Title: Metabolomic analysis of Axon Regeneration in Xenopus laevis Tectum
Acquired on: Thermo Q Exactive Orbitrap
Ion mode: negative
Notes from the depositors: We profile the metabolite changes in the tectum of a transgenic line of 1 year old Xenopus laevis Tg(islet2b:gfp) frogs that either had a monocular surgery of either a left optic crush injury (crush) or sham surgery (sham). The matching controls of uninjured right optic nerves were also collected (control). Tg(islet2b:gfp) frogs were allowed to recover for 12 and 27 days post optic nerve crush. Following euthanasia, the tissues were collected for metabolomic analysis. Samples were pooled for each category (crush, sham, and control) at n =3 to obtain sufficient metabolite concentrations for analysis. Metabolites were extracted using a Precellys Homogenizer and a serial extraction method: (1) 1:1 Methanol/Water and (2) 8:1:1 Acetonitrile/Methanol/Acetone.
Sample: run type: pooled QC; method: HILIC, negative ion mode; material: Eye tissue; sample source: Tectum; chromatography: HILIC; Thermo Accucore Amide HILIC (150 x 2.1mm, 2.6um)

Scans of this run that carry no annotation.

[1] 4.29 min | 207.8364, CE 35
[156.056,9]
[157.862,4]
[159.859,10]
[162.838,5]
[163.846,4]
[172.087,100]

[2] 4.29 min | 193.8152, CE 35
[158.846,100]
[193.815,32]

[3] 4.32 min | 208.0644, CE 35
[156.056,11]
[157.862,8]
[159.859,17]
[162.838,8]
[163.846,7]
[172.087,100]
[173.091,7]

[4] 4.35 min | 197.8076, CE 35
[160.841,37]
[162.838,100]
[197.807,71]

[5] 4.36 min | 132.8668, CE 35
[51.991,1]
[55.063,1]
[57.953,1]
[62.054,1]
[62.092,1]
[80.088,1]
[132.867,100]

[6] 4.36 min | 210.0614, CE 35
[156.056,7]
[159.859,12]
[161.856,5]
[164.835,7]
[165.843,8]
[172.087,100]
[173.090,6]

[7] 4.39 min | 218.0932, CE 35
[156.056,53]
[172.087,100]
[173.090,7]

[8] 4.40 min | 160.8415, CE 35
[54.972,2]
[62.060,2]
[67.051,1]
[81.077,2]
[94.039,2]
[112.062,2]
[113.097,2]
[137.114,2]
[157.863,3]
[160.841,100]

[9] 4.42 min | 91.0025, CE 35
[51.746,35]
[52.718,48]
[54.980,37]
[62.140,51]
[70.940,43]
[74.829,43]
[87.724,63]
[87.727,100]

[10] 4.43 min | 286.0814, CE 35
[68.994,63]
[91.876,4]
[112.984,100]

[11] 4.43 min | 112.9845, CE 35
[68.994,100]
[112.984,6]

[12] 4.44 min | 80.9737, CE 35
[58.542,81]
[59.139,100]
[61.286,74]
[70.184,95]

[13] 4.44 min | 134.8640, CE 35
[61.987,1]
[89.023,1]
[92.024,1]
[134.864,100]

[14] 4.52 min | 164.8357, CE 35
[63.005,1]
[91.000,1]
[91.876,1]
[136.931,1]
[164.835,100]

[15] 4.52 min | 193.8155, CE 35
[158.846,100]
[193.815,65]

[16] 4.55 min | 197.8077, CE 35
[160.841,36]
[162.838,100]
[197.807,89]

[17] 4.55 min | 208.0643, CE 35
[156.056,13]
[157.862,13]
[159.859,23]
[162.838,13]
[163.846,6]
[172.087,100]
[173.091,8]

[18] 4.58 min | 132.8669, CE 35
[62.062,1]
[98.084,1]
[109.036,1]
[132.867,100]

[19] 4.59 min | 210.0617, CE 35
[156.056,8]
[159.859,12]
[161.856,6]
[164.835,6]
[172.087,100]
[173.091,9]

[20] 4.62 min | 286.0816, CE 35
[68.994,67]
[112.984,100]

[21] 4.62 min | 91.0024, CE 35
[56.947,37]
[59.984,36]
[67.357,33]
[70.236,37]
[70.419,43]
[70.612,51]
[81.588,48]
[87.720,100]
[87.723,74]

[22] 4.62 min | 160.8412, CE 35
[87.723,2]
[157.862,1]
[159.013,1]
[160.841,100]

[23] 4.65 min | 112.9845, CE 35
[68.994,100]
[112.985,7]

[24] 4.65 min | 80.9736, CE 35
[57.533,100]
[58.485,94]
[58.991,81]
[59.351,92]
[70.592,81]
[73.782,99]
[77.655,97]

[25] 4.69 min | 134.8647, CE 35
[89.023,1]
[134.864,100]

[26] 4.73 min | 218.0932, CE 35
[91.876,5]
[156.056,25]
[172.087,100]
[173.091,4]

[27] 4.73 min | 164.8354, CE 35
[91.875,1]
[136.931,1]
[164.835,100]

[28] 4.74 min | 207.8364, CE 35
[156.056,9]
[157.862,11]
[159.859,20]
[162.838,10]
[163.846,7]
[172.087,100]

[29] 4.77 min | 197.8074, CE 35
[160.841,36]
[162.838,100]
[197.807,74]

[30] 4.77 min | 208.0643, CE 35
[156.056,7]
[157.862,12]
[159.859,22]
[162.838,10]
[163.846,9]
[172.087,100]
[173.091,9]

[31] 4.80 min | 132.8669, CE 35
[91.876,1]
[132.867,100]

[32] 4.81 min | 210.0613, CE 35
[156.056,10]
[159.859,18]
[161.856,11]
[164.835,8]
[165.843,9]
[172.087,100]
[173.091,8]

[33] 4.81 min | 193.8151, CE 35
[158.846,100]
[193.815,26]

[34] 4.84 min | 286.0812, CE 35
[68.994,89]
[112.984,100]

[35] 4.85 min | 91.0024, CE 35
[52.063,84]
[54.976,100]
[63.039,85]
[65.091,73]
[81.059,99]

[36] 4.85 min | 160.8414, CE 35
[160.841,100]

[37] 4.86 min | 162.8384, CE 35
[118.992,1]
[159.859,1]
[162.838,100]

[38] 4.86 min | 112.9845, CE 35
[68.994,100]
[112.984,7]

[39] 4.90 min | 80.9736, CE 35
[50.869,86]
[51.816,93]
[54.986,100]
[56.258,83]
[60.141,90]
[66.338,97]

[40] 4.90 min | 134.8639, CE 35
[58.033,1]
[61.912,1]
[62.032,1]
[69.079,1]
[71.101,1]
[72.995,1]
[93.954,1]
[117.999,1]
[129.111,1]
[134.864,100]

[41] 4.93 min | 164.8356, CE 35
[54.984,1]
[54.993,1]
[55.076,1]
[66.999,1]
[70.890,1]
[80.903,1]
[91.876,2]
[93.979,1]
[94.001,1]
[146.141,1]
[161.973,1]
[164.835,100]

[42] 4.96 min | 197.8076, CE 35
[160.841,37]
[162.838,100]
[197.807,57]

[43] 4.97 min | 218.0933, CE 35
[156.056,27]
[172.087,100]
[173.091,6]

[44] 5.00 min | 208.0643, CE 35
[156.056,9]
[157.862,7]
[159.859,13]
[162.838,7]
[172.087,100]
[173.091,8]

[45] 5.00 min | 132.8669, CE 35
[132.867,100]

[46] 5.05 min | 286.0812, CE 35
[68.994,77]
[112.984,100]

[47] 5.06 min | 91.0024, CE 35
[53.395,46]
[55.146,42]
[61.139,43]
[63.810,50]
[68.190,47]
[69.828,48]
[75.631,51]
[76.089,50]
[77.465,41]
[87.723,100]

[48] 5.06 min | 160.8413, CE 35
[157.862,1]
[160.841,100]

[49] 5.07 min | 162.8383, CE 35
[118.992,1]
[162.838,100]

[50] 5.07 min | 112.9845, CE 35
[68.994,100]
[112.984,7]

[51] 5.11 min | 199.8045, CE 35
[162.838,60]
[164.835,54]
[199.804,100]

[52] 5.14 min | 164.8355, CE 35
[164.835,100]

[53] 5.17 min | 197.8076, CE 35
[160.841,38]
[162.838,100]
[197.807,59]

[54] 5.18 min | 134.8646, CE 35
[54.960,1]
[55.002,1]
[59.023,2]
[62.070,2]
[81.086,2]
[81.088,2]
[91.877,3]
[134.864,100]

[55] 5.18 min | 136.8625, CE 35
[323.659,35]
[334.183,35]
[442.663,36]
[634.545,38]
[635.858,49]
[636.315,65]
[674.050,38]
[748.166,41]
[789.496,92]
[990.015,56]
[993.685,62]
[1233.527,47]
[1637.516,50]
[1764.964,100]

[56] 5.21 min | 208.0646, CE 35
[156.056,6]
[172.087,100]
[173.091,8]

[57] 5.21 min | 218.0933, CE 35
[156.056,32]
[172.087,100]
[173.091,7]

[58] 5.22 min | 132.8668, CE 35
[132.867,100]

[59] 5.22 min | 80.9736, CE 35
[53.658,80]
[53.888,81]
[56.702,81]
[57.690,75]
[66.485,100]
[70.570,85]
[74.924,83]
[78.524,77]

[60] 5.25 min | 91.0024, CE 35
[54.273,30]
[54.475,28]
[54.909,30]
[58.601,29]
[61.895,38]
[70.718,30]
[70.744,40]
[87.722,32]
[87.724,100]
[87.729,31]
[87.732,41]

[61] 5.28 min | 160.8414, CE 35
[81.100,3]
[91.876,3]
[129.141,3]
[158.828,3]
[158.922,3]
[160.841,100]

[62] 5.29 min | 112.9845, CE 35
[68.994,100]
[112.984,6]

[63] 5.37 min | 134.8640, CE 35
[52.081,1]
[60.918,1]
[63.907,1]
[65.980,1]
[69.079,1]
[74.944,1]
[81.026,1]
[81.092,1]
[94.035,1]
[118.872,1]
[134.864,100]

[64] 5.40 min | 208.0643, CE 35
[156.056,9]
[172.087,100]
[173.091,10]

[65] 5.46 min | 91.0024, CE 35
[51.655,35]
[54.390,42]
[61.997,42]
[70.596,44]
[70.628,45]
[73.179,46]
[77.308,44]
[80.863,47]
[87.722,96]
[87.724,100]

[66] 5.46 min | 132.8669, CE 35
[51.024,2]
[72.953,2]
[131.025,2]
[132.867,100]

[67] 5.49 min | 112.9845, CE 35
[68.994,100]
[112.984,6]

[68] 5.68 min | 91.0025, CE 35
[51.140,35]
[53.177,34]
[53.299,35]
[53.800,32]
[53.801,36]
[59.036,43]
[65.058,42]
[65.987,40]
[70.637,52]
[79.232,41]
[81.185,47]
[84.161,48]
[87.724,78]
[87.727,100]

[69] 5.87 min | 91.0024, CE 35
[50.195,27]
[52.469,26]
[54.142,33]
[54.973,35]
[60.504,31]
[62.118,30]
[62.160,36]
[70.055,27]
[70.675,30]
[70.874,28]
[80.255,36]
[87.725,100]

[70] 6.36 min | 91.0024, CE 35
[52.513,27]
[60.161,33]
[62.066,26]
[62.516,26]
[75.356,44]
[79.189,27]
[80.659,27]
[82.256,29]
[84.864,34]
[84.870,28]
[87.725,100]

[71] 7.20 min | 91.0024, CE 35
[55.496,42]
[57.080,40]
[57.435,37]
[58.467,37]
[62.079,38]
[62.302,41]
[68.106,42]
[71.298,42]
[71.302,42]
[71.907,36]
[87.722,100]
[87.725,81]

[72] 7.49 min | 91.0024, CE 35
[51.501,24]
[53.763,25]
[62.072,30]
[65.482,26]
[69.968,28]
[70.589,27]
[71.259,28]
[87.723,100]
[87.766,33]

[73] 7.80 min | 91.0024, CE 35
[55.703,36]
[58.953,34]
[62.059,42]
[68.175,36]
[71.320,36]
[74.177,34]
[74.833,35]
[75.260,38]
[80.653,38]
[84.420,39]
[87.725,100]
[87.728,70]

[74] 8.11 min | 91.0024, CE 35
[58.602,40]
[58.950,38]
[60.346,36]
[61.076,52]
[62.372,38]
[63.412,34]
[67.939,40]
[70.497,38]
[72.693,47]
[73.777,40]
[75.351,38]
[75.377,43]
[87.723,100]
[87.726,86]

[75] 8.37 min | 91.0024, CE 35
[50.482,57]
[55.367,65]
[60.596,58]
[60.950,73]
[62.072,63]
[70.639,75]
[71.548,65]
[78.058,68]
[87.724,100]

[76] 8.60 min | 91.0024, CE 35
[50.824,41]
[52.188,45]
[56.716,43]
[63.690,47]
[64.830,42]
[65.507,42]
[72.779,43]
[81.036,42]
[87.723,66]
[87.727,100]

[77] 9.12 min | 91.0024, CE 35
[50.571,33]
[50.622,41]
[64.776,38]
[65.275,43]
[70.627,44]
[72.774,42]
[74.529,42]
[78.145,36]
[87.723,100]
[87.725,44]

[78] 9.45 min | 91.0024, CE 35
[53.470,28]
[62.065,30]
[62.654,31]
[65.356,31]
[68.794,33]
[87.723,49]
[87.727,100]
[87.729,37]

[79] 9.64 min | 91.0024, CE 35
[50.796,56]
[54.974,55]
[57.670,49]
[61.073,43]
[65.804,51]
[70.520,53]
[87.715,100]
[87.720,95]

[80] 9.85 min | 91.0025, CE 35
[60.260,36]
[66.155,29]
[87.721,100]

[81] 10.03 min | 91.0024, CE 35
[50.248,43]
[55.721,43]
[57.150,41]
[59.854,47]
[61.690,41]
[62.019,42]
[70.098,49]
[70.770,43]
[72.134,42]
[73.976,43]
[74.846,49]
[87.721,100]
[87.724,81]
[87.850,42]

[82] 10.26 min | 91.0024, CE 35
[62.074,45]
[64.371,48]
[66.076,45]
[72.392,46]
[74.769,53]
[79.624,50]
[81.184,51]
[82.167,65]
[87.722,73]
[87.726,100]

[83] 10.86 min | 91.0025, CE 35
[53.133,36]
[61.915,41]
[63.672,48]
[70.591,39]
[71.445,39]
[87.717,100]
[87.720,78]
[87.723,77]
[88.266,48]

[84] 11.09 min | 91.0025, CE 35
[52.486,36]
[54.463,32]
[62.766,34]
[63.225,47]
[70.549,39]
[70.581,40]
[70.643,40]
[81.018,42]
[87.720,50]
[87.722,100]
[87.724,62]

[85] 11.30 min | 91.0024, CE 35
[53.120,31]
[53.551,27]
[54.969,32]
[68.696,29]
[70.707,30]
[74.592,30]
[81.060,37]
[81.074,40]
[87.723,100]

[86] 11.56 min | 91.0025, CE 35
[50.787,24]
[51.418,25]
[52.962,30]
[54.896,26]
[57.739,25]
[58.668,30]
[62.108,30]
[70.728,32]
[72.761,28]
[75.196,36]
[87.723,43]
[87.725,100]

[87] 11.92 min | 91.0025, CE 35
[50.187,41]
[50.770,40]
[61.944,50]
[62.085,40]
[67.533,56]
[70.539,51]
[77.605,50]
[83.179,58]
[87.723,100]
[87.727,84]

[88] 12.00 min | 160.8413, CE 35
[69.035,2]
[75.091,2]
[91.876,3]
[93.878,2]
[158.808,2]
[158.951,2]
[160.841,100]

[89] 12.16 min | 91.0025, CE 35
[50.714,36]
[55.016,33]
[55.436,37]
[67.393,33]
[69.427,37]
[70.607,44]
[73.337,34]
[79.309,36]
[86.233,33]
[87.723,100]
[87.726,34]

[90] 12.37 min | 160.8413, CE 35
[52.945,33]
[54.961,36]
[104.864,36]
[159.173,41]
[160.841,100]

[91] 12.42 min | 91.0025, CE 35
[53.853,89]
[56.230,96]
[59.022,100]
[64.858,85]
[79.907,88]
[80.883,97]
